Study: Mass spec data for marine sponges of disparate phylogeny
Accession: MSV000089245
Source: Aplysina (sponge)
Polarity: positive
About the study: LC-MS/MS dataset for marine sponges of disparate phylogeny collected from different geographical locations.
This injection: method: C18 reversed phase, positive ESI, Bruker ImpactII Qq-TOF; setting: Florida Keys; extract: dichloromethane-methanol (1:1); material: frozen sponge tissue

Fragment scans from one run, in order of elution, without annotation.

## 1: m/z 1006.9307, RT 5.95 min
110.0715 5
122.0713 100
123.0744 8
501.9730 30
502.9774 6
503.9706 62
504.9741 10
505.9689 27
506.9718 5

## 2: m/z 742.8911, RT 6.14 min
253.0723 10
254.0557 40
255.0576 6
276.8855 4
278.8839 8
281.0667 100
282.0716 17
317.9878 9
319.9842 8
332.9971 5
334.9951 5
343.9664 48
344.9695 7
345.9647 34
346.9677 6
360.9928 62
361.9949 9
362.9912 52
363.9940 7
386.9723 20
387.9748 4
388.9701 15
725.8687 4
740.8959 12
742.8917 41

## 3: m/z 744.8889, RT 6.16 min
253.0724 12
254.0556 42
255.0601 7
276.8869 4
278.8830 9
280.8821 5
281.0670 100
282.0713 22
317.9861 9
319.9845 9
334.9941 6
343.9666 40
344.9696 7
345.9645 49
346.9677 6
360.9930 57
361.9951 11
362.9910 68
363.9949 9
386.9729 19
387.9762 4
388.9708 21
742.8918 37
744.8896 44

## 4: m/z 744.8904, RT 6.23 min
253.0721 11
254.0557 39
255.0585 5
278.8832 10
281.0664 100
282.0717 23
292.8813 7
294.8791 6
317.8755 5
317.9865 8
319.9848 11
343.9667 39
344.9690 6
345.9641 45
346.9671 7
360.9930 53
361.9950 10
362.9908 70
363.9955 13
386.9720 19
387.9744 4
388.9703 25
725.8635 4
742.8908 38
744.8889 38

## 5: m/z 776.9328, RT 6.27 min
283.0819 6
294.8790 4
303.9606 13
305.9583 11
317.9873 51
318.9613 7
318.9898 7
319.9844 40
320.9627 6
320.9857 7
321.9640 8
345.9821 100
346.9848 14
347.9801 80
348.9835 11
360.9934 3
363.0077 16
365.0067 13
388.9871 3
744.9077 7
746.9055 6
774.9358 17
776.9337 53

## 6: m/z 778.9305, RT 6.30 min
283.0827 6
294.8791 4
303.9602 10
305.9583 13
317.9872 44
318.9612 6
318.9893 8
319.9850 51
320.9611 7
320.9857 8
321.9642 10
335.9832 3
345.9821 82
346.9850 16
347.9803 100
348.9836 16
363.0076 13
365.0064 16
744.9075 7
746.9048 7
775.9384 3
776.9335 44
778.9316 49

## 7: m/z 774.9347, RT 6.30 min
283.0829 4
294.8781 3
303.9604 12
305.9586 6
317.9876 47
318.9612 8
318.9891 6
319.9835 23
320.9624 4
320.9856 4
321.9645 6
345.9822 100
346.9850 13
347.9801 52
348.9845 5
360.9922 3
363.0079 17
365.0065 8
742.9084 3
744.9059 9
774.9351 25

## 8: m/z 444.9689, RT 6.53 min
98.0716 4
110.0714 100
111.0743 7
237.9626 8
239.9603 8
442.9713 14
444.9694 33

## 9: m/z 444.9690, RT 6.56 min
110.0713 100
111.0742 5
237.9623 6
239.9605 6
442.9716 13
444.9693 31

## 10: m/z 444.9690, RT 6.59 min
98.0715 3
110.0713 100
111.0742 6
237.9622 7
239.9602 6
442.9709 14
444.9691 33

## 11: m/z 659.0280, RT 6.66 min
137.0713 9
177.0771 14
190.0630 3
192.0647 15
192.1006 9
193.0711 4
201.0769 5
207.0876 100
208.0902 9
222.0405 3
230.0794 16
231.0861 3
233.1034 4
245.1036 29
246.0890 7
294.8795 5
301.9965 6
657.0305 35
659.0287 71

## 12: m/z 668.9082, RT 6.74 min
72.0811 38
222.0396 3
280.8637 11
282.8602 6
294.8784 6
301.9974 6
327.0337 57
328.0370 12
329.0323 79
330.0349 9
665.9161 8
666.9102 100
668.9090 98
